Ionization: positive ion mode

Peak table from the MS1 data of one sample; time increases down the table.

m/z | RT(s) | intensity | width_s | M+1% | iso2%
258.885 | 5 | 1.8e1 | 3 | - | -
143.960 | 5 | 1.6e1 | 3 | - | -
186.960 | 7 | 2.9e1 | 3 | - | -
128.952 | 7 | 5.7e1 | 21 | - | -
143.958 | 9 | 2.0e1 | 4 | - | -
145.925 | 11 | 2.5e1 | 4 | - | -
130.966 | 15 | 5.4e1 | 5 | - | -
130.968 | 18 | 5.4e1 | 11 | - | -
145.932 | 19 | 3.1e1 | 5 | - | -
117.936 | 21 | 2.6e1 | 10 | - | -
130.965 | 22 | 4.4e1 | 6 | - | -
158.963 | 22 | 8.2e1 | 3 | - | -
143.957 | 23 | 2.4e1 | 4 | - | -
142.963 | 23 | 1.8e1 | 4 | - | -
112.960 | 23 | 1.6e1 | 4 | - | -
128.951 | 27 | 4.9e1 | 12 | - | -
143.957 | 32 | 2.5e1 | 6 | - | -
158.961 | 37 | 8.7e1 | 7 | - | -
158.965 | 38 | 6.9e1 | 5 | - | -
186.957 | 38 | 3.1e1 | 7 | - | -
128.955 | 38 | 4.1e1 | 4 | - | -
145.934 | 39 | 3.2e1 | 5 | - | -
117.938 | 40 | 2.0e1 | 4 | - | -
112.113 | 40 | 1.9e1 | 5 | - | -
146.165 | 41 | 8.8e1 | 7 | - | -
146.169 | 41 | 8.7e1 | 6 | - | -
441.883 | 42 | 8.4e1 | 4 | - | -
100.024 | 42 | 5.8e1 | 4 | - | -
297.945 | 42 | 2.8e1 | 4 | - | -
557.858 | 43 | 8.9e1 | 3 | - | -
613.874 | 43 | 8.7e1 | 3 | - | -
614.863 | 43 | 8.0e1 | 4 | - | -
412.922 | 43 | 7.7e1 | 4 | - | -
756.841 | 43 | 7.1e1 | 3 | - | -
498.907 | 43 | 5.9e1 | 4 | - | -
757.815 | 43 | 5.5e1 | 4 | - | -
783.816 | 43 | 5.3e1 | 3 | - | -
301.901 | 43 | 5.1e1 | 3 | - | -
185.961 | 43 | 4.6e1 | 3 | - | -
871.802 | 43 | 4.3e1 | 4 | - | -
870.816 | 43 | 4.2e1 | 3 | - | -
451.902 | 43 | 3.8e1 | 3 | - | -
474.827 | 43 | 2.7e1 | 4 | - | -
725.864 | 43 | 2.5e1 | 2 | - | -
635.810 | 43 | 2.4e1 | 4 | - | -
149.952 | 43 | 2.4e1 | 5 | - | -
867.859 | 43 | 2.3e1 | 3 | - | -
1071.782 | 43 | 1.7e1 | 3 | - | -
703.780 | 43 | 9.0e1 | 2 | - | -
526.905 | 43 | 8.5e1 | 3 | - | -
612.885 | 43 | 8.1e1 | 4 | - | -
270.950 | 43 | 7.9e1 | 4 | - | -
285.896 | 43 | 7.5e1 | 4 | - | -
755.841 | 43 | 7.0e1 | 3 | - | -
481.851 | 43 | 7.0e1 | 4 | - | -
556.859 | 43 | 6.7e1 | 4 | - | -
528.878 | 43 | 6.7e1 | 4 | - | -
327.896 | 43 | 6.6e1 | 4 | - | -
300.905 | 43 | 6.3e1 | 3 | - | -
785.805 | 43 | 6.0e1 | 3 | - | -
611.889 | 43 | 5.6e1 | 3 | - | -
731.753 | 43 | 5.5e1 | 3 | - | -
411.927 | 43 | 5.5e1 | 4 | - | -
584.890 | 43 | 5.1e1 | 3 | - | -
129.024 | 43 | 4.3e1 | 3 | - | -
900.789 | 43 | 4.3e1 | 2 | - | -
559.847 | 43 | 3.7e1 | 5 | - | -
298.946 | 43 | 3.6e1 | 2 | - | -
116.988 | 43 | 3.4e1 | 3 | - | -
110.262 | 43 | 3.2e1 | 3 | - | -
152.037 | 43 | 3.2e1 | 3 | - | -
726.867 | 43 | 3.2e1 | 3 | - | -
110.676 | 43 | 3.2e1 | 4 | - | -
105.004 | 43 | 2.4e1 | 5 | - | -
636.824 | 43 | 2.3e1 | 5 | - | -
156.016 | 43 | 2.2e1 | 4 | - | -
151.951 | 43 | 1.6e1 | 5 | - | -
296.944 | 44 | 5.6e1 | 4 | - | -
582.893 | 44 | 5.3e1 | 4 | - | -
472.833 | 44 | 4.5e1 | 4 | - | -
367.873 | 44 | 4.3e1 | 4 | - | -
668.769 | 44 | 4.0e1 | 4 | - | -
587.825 | 44 | 4.0e1 | 3 | - | -
263.937 | 44 | 3.9e1 | 3 | - | -
758.831 | 44 | 3.7e1 | 4 | - | -
110.317 | 44 | 3.5e1 | 3 | - | -
115.990 | 44 | 3.1e1 | 3 | - | -
902.780 | 44 | 3.0e1 | 3 | - | -
468.917 | 44 | 2.1e1 | 4 | - | -
986.781 | 44 | 1.6e1 | 3 | - | -
527.880 | 44 | 8.6e1 | 4 | - | -
442.875 | 44 | 5.4e1 | 4 | - | -
610.884 | 44 | 4.5e1 | 4 | - | -
232.928 | 44 | 4.1e1 | 3 | - | -
770.836 | 44 | 2.3e1 | 4 | - | -
190.914 | 47 | 8.6e1 | 3 | - | -
956.473 | 48 | 7.4e1 | 2 | - | -
1102.404 | 48 | 6.5e1 | 2 | - | -
348.777 | 51 | 8.9e1 | 4 | - | -
131.054 | 51 | 8.7e1 | 3 | - | -
120.067 | 51 | 8.7e1 | 4 | - | -
184.074 | 51 | 7.3e1 | 3 | - | -
336.948 | 51 | 4.9e1 | 3 | - | -
159.075 | 52 | 8.1e1 | 3 | - | -
118.086 | 52 | 3.8e1 | 3 | - | -
176.891 | 52 | 2.2e1 | 3 | - | -
203.053 | 52 | 6.4e1 | 3 | - | -
111.044 | 55 | 4.6e1 | 2 | - | -
885.247 | 56 | 7.1e1 | 4 | - | -
109.028 | 56 | 6.0e1 | 3 | - | -
120.064 | 56 | 3.0e1 | 9 | - | -
366.112 | 56 | 9.0e1 | 9 | - | -
484.120 | 56 | 6.2e1 | 4 | - | -
1579.505 | 57 | 7.7e1 | 4 | - | -
1049.314 | 57 | 6.1e1 | 3 | - | -
712.204 | 57 | 4.8e1 | 4 | - | -
106.051 | 57 | 3.9e1 | 7 | - | -
867.772 | 57 | 3.7e1 | 4 | - | -
1733.541 | 57 | 3.2e1 | 2 | - | -
697.219 | 57 | 2.6e1 | 4 | - | -
149.061 | 57 | 2.2e1 | 5 | - | -
381.646 | 57 | 8.9e1 | 3 | - | -
448.165 | 57 | 8.4e1 | 3 | - | -
738.151 | 57 | 8.2e1 | 6 | - | -
381.545 | 57 | 8.1e1 | 3 | - | -
279.047 | 57 | 6.5e1 | 4 | - | -
1579.975 | 57 | 4.9e1 | 4 | 52 | -
867.785 | 57 | 4.6e1 | 5 | - | -
645.158 | 57 | 2.2e1 | 3 | - | -
525.661 | 58 | 3.7e1 | 7 | - | -
613.156 | 58 | 8.3e1 | 10 | - | -
776.115 | 58 | 5.9e1 | 5 | - | -
133.062 | 58 | 3.4e1 | 13 | - | -
1481.374 | 58 | 3.3e1 | 4 | - | -
1885.489 | 58 | 3.2e1 | 5 | - | -
1139.239 | 59 | 8.4e1 | 5 | - | -
229.156 | 59 | 8.3e1 | 3 | - | -
1141.262 | 59 | 5.5e1 | 5 | - | -
1246.179 | 59 | 1.9e1 | 4 | - | -
277.035 | 59 | 6.0e1 | 9 | - | -
1239.199 | 59 | 5.0e1 | 7 | 60 | -
219.030 | 59 | 2.6e1 | 7 | - | -
1543.365 | 60 | 8.9e1 | 6 | 53 | -
175.119 | 60 | 5.4e1 | 6 | - | -
1581.287 | 60 | 4.3e1 | 6 | - | -
1527.395 | 60 | 3.9e1 | 5 | - | -
861.104 | 60 | 3.4e1 | 6 | - | -
275.992 | 60 | 3.2e1 | 4 | - | -
1528.367 | 60 | 2.1e1 | 3 | - | -
1217.205 | 60 | 1.9e1 | 5 | - | -
305.137 | 61 | 3.0e1 | 4 | - | -
495.024 | 61 | 3.0e1 | 4 | - | -
558.075 | 61 | 2.5e1 | 6 | - | -
705.103 | 61 | 2.1e1 | 5 | - | -
805.187 | 62 | 6.1e1 | 6 | - | -
623.064 | 62 | 4.4e1 | 6 | - | -
777.111 | 62 | 2.8e1 | 8 | - | -
106.050 | 62 | 2.4e1 | 18 | - | -
965.148 | 62 | 1.9e1 | 4 | - | -
145.047 | 62 | 3.6e1 | 8 | - | -
775.124 | 62 | 2.6e1 | 6 | - | -
836.128 | 63 | 4.2e1 | 10 | - | -
577.099 | 63 | 2.4e1 | 11 | - | -
739.146 | 63 | 5.7e1 | 8 | - | -
585.100 | 64 | 3.2e1 | 3 | - | -
501.037 | 64 | 2.2e1 | 5 | - | -
280.946 | 64 | 3.1e1 | 7 | - | -
120.067 | 64 | 1.7e1 | 3 | - | -
569.106 | 64 | 1.6e1 | 5 | - | -
537.069 | 65 | 1.6e1 | 5 | - | -
837.120 | 65 | 4.2e1 | 4 | - | -
874.088 | 65 | 2.3e1 | 6 | - | -
495.023 | 66 | 3.8e1 | 7 | - | -
533.065 | 66 | 3.0e1 | 4 | - | -
325.111 | 67 | 3.5e1 | 3 | - | -
105.109 | 68 | 1.7e1 | 4 | - | -
738.163 | 69 | 3.8e1 | 3 | - | -
530.050 | 69 | 2.0e1 | 5 | - | -
321.965 | 69 | 1.9e1 | 4 | - | -
433.020 | 70 | 2.5e1 | 6 | - | -
490.180 | 70 | 4.6e1 | 9 | - | -
497.013 | 70 | 1.6e1 | 5 | - | -
139.036 | 71 | 2.7e1 | 4 | - | -
494.010 | 71 | 2.0e1 | 3 | - | -
247.046 | 71 | 1.6e1 | 5 | - | -
363.007 | 71 | 5.5e1 | 3 | - | -
127.038 | 71 | 4.4e1 | 18 | - | -
133.059 | 71 | 2.5e1 | 5 | - | -
325.044 | 72 | 7.0e1 | 5 | - | -
276.121 | 72 | 6.8e1 | 5 | - | -
705.119 | 72 | 2.4e1 | 3 | - | -
720.088 | 72 | 1.6e1 | 4 | - | -
275.992 | 74 | 5.4e1 | 4 | - | -
837.135 | 74 | 2.2e1 | 5 | - | -
448.171 | 74 | 1.6e1 | 5 | - | -
514.135 | 76 | 7.5e1 | 4 | - | -
738.163 | 76 | 3.8e1 | 4 | - | -
127.040 | 76 | 3.8e1 | 8 | - | -
397.039 | 76 | 3.5e1 | 5 | - | -
245.115 | 76 | 1.7e1 | 3 | - | -
